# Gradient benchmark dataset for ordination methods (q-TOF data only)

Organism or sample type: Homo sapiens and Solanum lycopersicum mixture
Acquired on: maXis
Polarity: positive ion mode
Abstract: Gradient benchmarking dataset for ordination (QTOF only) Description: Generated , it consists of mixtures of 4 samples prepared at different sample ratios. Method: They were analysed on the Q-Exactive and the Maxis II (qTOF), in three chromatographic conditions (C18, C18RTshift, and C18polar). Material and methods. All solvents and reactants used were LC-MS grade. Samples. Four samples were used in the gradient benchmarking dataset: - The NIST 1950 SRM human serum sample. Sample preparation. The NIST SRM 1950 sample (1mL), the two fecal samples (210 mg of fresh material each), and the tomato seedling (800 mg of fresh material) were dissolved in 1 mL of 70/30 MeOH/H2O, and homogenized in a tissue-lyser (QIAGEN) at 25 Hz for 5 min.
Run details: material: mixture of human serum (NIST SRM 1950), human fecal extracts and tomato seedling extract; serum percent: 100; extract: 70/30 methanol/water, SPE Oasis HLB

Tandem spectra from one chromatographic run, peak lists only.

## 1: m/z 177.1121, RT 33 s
mass	Relative
80.049	48
81.053	20
91.050	15
98.059	100
99.063	11
117.058	8
118.064	21
120.080	22
121.085	11
134.061	11
146.062	38
149.073	11
159.092	14
160.071	11

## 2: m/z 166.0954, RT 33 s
mass	Relative
91.053	8
93.068	5
103.054	100
104.058	15
120.081	86
121.085	11

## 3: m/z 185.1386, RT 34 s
mass	Relative
97.969	8
98.059	72
110.062	6
113.962	7
116.971	10
117.058	6
125.106	9
126.091	100
127.100	8
136.953	6
143.074	11
150.958	5

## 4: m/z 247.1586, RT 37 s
mass	Relative
115.052	4
118.064	55
142.063	11
143.073	32
144.080	37
145.086	4
146.060	100
147.062	17
170.059	20
188.072	27
189.075	7

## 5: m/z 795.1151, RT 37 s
mass	Relative
174.055	15
520.003	8
540.035	6
602.014	12
644.011	100
645.012	18
646.013	6
689.928	5
711.919	8
729.945	6
731.950	7
749.946	6
755.393	5

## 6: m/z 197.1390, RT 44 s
mass	Relative
84.072	5
98.060	5
109.044	5
110.070	41
123.039	13
127.086	6
138.066	100
140.068	6
169.137	5
195.091	24

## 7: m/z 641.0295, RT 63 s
mass	Relative
247.994	5
319.990	6
502.011	5
518.007	9
518.999	6
540.006	14
542.000	6
582.025	15
583.024	7
602.026	100
603.023	12
617.976	7
619.960	7
637.980	9

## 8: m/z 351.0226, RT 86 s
mass	Relative
103.054	6
117.060	5
118.065	5
120.080	69
146.061	21
147.093	5
159.090	7
171.095	5
188.073	100
189.071	10
205.096	6
255.075	7

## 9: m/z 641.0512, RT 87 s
mass	Relative
186.962	7
337.212	7
339.221	8
373.966	5
393.977	11
415.975	5
518.006	12
538.018	7
540.003	8
542.003	5
562.012	6
582.014	13
602.025	100
603.027	24

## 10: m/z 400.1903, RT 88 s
mass	Relative
115.961	16
133.969	22
151.982	10
221.108	100
222.115	19
229.927	5
245.938	5
247.124	9
247.936	7
287.950	5
331.950	5
339.216	8
352.199	7
373.962	7

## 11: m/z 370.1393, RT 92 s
mass	Relative
118.981	9
221.107	100
222.108	14
243.934	8
247.118	9
247.938	8
254.924	9
269.078	8
269.920	7
271.935	7
322.157	24
331.955	9
353.967	7
355.960	17

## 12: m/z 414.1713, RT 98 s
mass	Relative
172.096	7
221.108	100
222.111	14
247.123	12
269.076	4
366.181	8
